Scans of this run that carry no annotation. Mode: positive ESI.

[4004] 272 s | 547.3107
127.0920 21
212.1074 21
226.1650 21
283.1874 100
311.1790 44
354.2271 62
382.2284 37
529.2945 21
536.3046 21
547.3156 52

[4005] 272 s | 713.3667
328.1584 16
346.1717 12
368.1957 12
411.2063 12
429.2136 100
447.2352 20
530.2747 73
548.2662 22
677.3555 41
695.3520 16

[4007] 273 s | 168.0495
43.0313 50
44.0514 75
59.0533 75
84.9952 50
87.0874 50
94.0680 50
103.0637 50
104.0605 100
122.0930 100
126.0266 75

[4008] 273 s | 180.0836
45.0381 18
56.9661 100
59.0479 9
67.0517 18
81.9624 9
94.0680 9
96.0589 9
97.9914 9
98.9789 18
119.9487 9

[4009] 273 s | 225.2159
43.0193 4
70.0701 9
82.9988 84
96.0851 22
98.9761 9
101.0109 100
101.9524 18
111.0053 71
121.9967 9
124.0293 34

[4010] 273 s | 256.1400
44.0476 10
83.0064 20
86.0974 20
98.9775 100
111.0083 20
154.9384 40
169.0973 20
172.9495 20
196.9518 40
214.9767 20

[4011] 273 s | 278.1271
56.0491 25
84.0468 25
86.0948 50
98.9761 100
122.0573 25
128.0764 25
130.0578 50
152.0464 25
153.0253 25
233.7369 50

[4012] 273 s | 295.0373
45.0447 66
58.9648 13
82.0006 13
86.0974 13
98.9789 27
101.0745 13
112.9759 13
125.9729 13
126.0881 13
163.9740 100

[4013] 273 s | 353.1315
60.0445 40
86.0961 40
126.0629 40
138.0594 40
144.0714 60
147.0181 40
160.0476 40
174.0694 40
198.9845 80
312.0726 100

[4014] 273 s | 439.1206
56.8919 25
132.1028 50
243.0935 50
312.9297 50
341.1361 50
357.1192 50
359.1617 50
396.1210 50
421.0976 50
439.1235 100

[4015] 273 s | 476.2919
114.0630 24
143.0846 59
161.0948 47
185.1026 100
228.1436 35
256.1439 47
256.9700 24
391.1051 24
394.0874 24
396.1183 24

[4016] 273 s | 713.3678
175.1149 9
185.0950 9
267.1504 9
328.1665 29
411.2068 12
429.2083 65
447.2239 14
512.2563 12
530.2624 100
677.3381 42

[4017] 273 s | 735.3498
64.9680 3
91.0315 3
110.9787 3
328.1588 7
429.2375 10
530.2786 10
677.3418 10
691.3082 7
695.3603 7
735.3466 100

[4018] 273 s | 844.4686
328.1614 27
429.2229 27
447.2388 69
530.2592 83
548.2800 100
566.9065 27
677.3564 27
695.3566 55
713.3713 68
735.3389 55

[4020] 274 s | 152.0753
53.0404 28
56.0512 79
62.0129 28
63.0096 100
77.0408 28
79.0546 42
106.0670 28
107.0753 57
134.0676 28
135.0376 28

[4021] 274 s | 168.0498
43.0312 47
44.0513 75
45.0343 47
56.0512 19
59.0489 38
87.0821 28
108.0139 28
120.0825 47
122.0898 100
126.0249 73

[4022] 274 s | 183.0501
44.0513 31
56.9671 31
73.0407 41
83.0012 21
84.0004 41
100.9755 100
108.0139 21
108.9977 62
126.0264 31
136.0127 21

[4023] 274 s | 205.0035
56.9661 66
60.0477 8
72.0830 14
100.0077 13
118.0689 40
120.9341 7
144.0848 15
146.0602 27
163.9720 100
170.0653 10

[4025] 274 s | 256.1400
42.0049 5
44.0466 5
45.0343 5
98.9788 25
100.0105 10
154.9365 15
163.9720 100
172.9493 10
181.9875 10
196.9476 15

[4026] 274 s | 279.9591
98.9788 17
147.9977 17
149.0270 100
150.0323 69
163.9738 57
177.0093 17
186.9003 17
190.9121 17
202.0570 33
232.9188 42

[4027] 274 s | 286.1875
57.0563 12
67.9847 12
70.0688 100
98.9732 12
112.9235 12
127.0905 12
142.8509 12
154.9400 12
163.9810 18
238.9413 18

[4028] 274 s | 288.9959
56.9661 2
163.9756 100
181.9837 7
188.0124 3

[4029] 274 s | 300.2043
44.0494 17
70.0665 100
93.0728 17
98.9802 17
124.0401 17
152.0566 26
154.9400 26
163.9756 74
196.9536 26
214.9600 34

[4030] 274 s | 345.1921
44.0513 50
98.9913 50
156.0124 50
163.9738 50
185.1005 100
218.9551 50
266.9940 50
267.1708 50
268.8849 75
270.8889 50

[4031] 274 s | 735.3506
170.9259 2
175.7998 2
195.1177 2
197.0265 2
221.9410 2
227.1489 2
270.9028 2
273.7345 2
279.3481 2
735.3496 100

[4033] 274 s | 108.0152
41.0494 43
42.0523 43
43.0469 43
48.9692 43
51.0051 43
52.0745 50
54.0389 43
66.9239 50
78.0344 50
81.0487 100

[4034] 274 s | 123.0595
41.0287 15
41.9111 5
42.0350 100
53.0424 15
78.0382 25
80.0510 79
81.0462 15
82.0552 10
94.0651 10
123.0622 15

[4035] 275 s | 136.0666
44.0494 9
46.9970 13
49.0115 9
67.0343 9
71.0889 9
73.0286 9
77.0062 9
92.0263 13
119.0375 100
136.0700 24

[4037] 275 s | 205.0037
44.0504 5
56.9650 70
85.9930 8
100.0090 22
118.0658 24
120.9294 7
144.0847 7
146.0618 23
161.9572 8
163.9737 100

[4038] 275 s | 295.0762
56.9650 8
71.0960 4
74.9726 4
98.0580 4
118.0673 8
146.0669 8
161.9608 8
163.9737 100
169.9900 8
181.9874 12

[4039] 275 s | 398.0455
86.0973 3
126.0232 18
132.1058 4
148.0079 100
273.0163 48
288.9968 11

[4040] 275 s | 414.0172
163.9755 8
288.9944 100
307.0058 5
414.0123 2

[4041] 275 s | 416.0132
111.0466 3
163.9755 12
165.9683 5
273.9692 4
288.9944 92
290.9880 100
307.0058 5
308.9962 4
414.0180 4
416.0164 4

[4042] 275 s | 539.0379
126.0248 2
163.9845 20
288.9944 51
290.9904 5
307.0083 2
414.0123 100
415.0166 5

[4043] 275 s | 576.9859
159.0976 7
163.9881 7
251.0498 7
288.9968 27
326.9476 7
360.1259 7
414.0037 31
451.9702 100
469.9709 7
576.9885 19

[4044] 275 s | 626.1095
126.0248 6
251.0453 100
376.0684 13

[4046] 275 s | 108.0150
40.0098 86
42.0340 100
44.0578 100
49.9179 100
59.0726 100
76.1098 100
81.0487 100
85.8836 100
93.0605 100
98.9885 100

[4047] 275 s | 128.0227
42.0350 3
44.0513 100
45.0342 3
66.9665 4

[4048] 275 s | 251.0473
44.0513 3
108.0139 13
126.0264 100

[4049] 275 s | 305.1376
108.0153 17
110.0728 15
112.0887 12
124.0792 8
126.0264 100
150.0581 25
214.1056 8
226.1100 8
243.1325 10
270.0959 12

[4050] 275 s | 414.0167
163.9755 7
288.9944 100
307.0107 3

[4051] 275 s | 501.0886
126.0264 100
251.0475 99
288.9921 7

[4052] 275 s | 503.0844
126.0248 100
128.0189 19
251.0431 53
252.0439 3
253.0422 34

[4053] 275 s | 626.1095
126.0264 8
251.0453 100
376.0656 16

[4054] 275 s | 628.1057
126.0248 12
251.0475 100
252.0484 3
253.0400 37
376.0629 14
378.0605 11

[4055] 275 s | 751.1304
126.0264 8
251.0453 39
253.0377 3
376.0684 85
501.0856 100
626.1066 7

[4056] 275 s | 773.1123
376.0629 2
398.0499 18
501.0762 3
523.0661 100
648.0918 4
773.1007 5

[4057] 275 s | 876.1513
251.0431 9
376.0711 7
398.0555 4
501.0856 47
523.0693 24
626.1101 100
751.1227 16

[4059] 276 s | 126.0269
42.0359 3
44.0513 100
64.9713 5

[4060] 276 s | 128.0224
42.0341 8
44.0504 100
66.9654 5

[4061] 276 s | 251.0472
44.0504 4
108.0154 15
126.0265 100

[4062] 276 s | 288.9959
108.0140 11
126.0265 100
163.9739 54
181.9895 2
288.9972 4

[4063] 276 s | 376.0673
126.0265 100

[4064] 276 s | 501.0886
126.0249 100
251.0456 97

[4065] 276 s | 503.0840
108.0140 2
126.0249 100
127.0319 2
128.0222 33
251.0456 75
252.0487 6
253.0403 47
443.0548 2

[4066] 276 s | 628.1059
126.0234 10
128.0302 2
251.0479 100
252.0554 3
253.0425 52
376.0661 10
378.0583 16

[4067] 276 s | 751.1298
126.0249 8
251.0479 41
253.0425 3
376.0688 88
501.0862 100
626.1074 7
751.1236 3

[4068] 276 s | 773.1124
376.0607 3
398.0392 12
501.0862 3
523.0699 100
648.0962 4

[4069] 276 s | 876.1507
251.0434 8
376.0688 6
398.0476 2
501.0862 46
523.0635 10
626.1039 100
751.1082 11

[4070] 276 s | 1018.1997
251.0501 4
501.0799 8
626.1039 23
751.1198 84
813.6292 6
876.1517 100
938.6660 3
1001.1544 18

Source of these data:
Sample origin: Homo sapiens
Acquired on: ABI Sciex 6600 TripleTOF
Sample: strain: MCF-7; genotype: wild type; material: breast cancer cells; chromatography: Reversed phase; ACQUITY UPLC BEH Amide (100 x 2.1mm,1.7um)
Project: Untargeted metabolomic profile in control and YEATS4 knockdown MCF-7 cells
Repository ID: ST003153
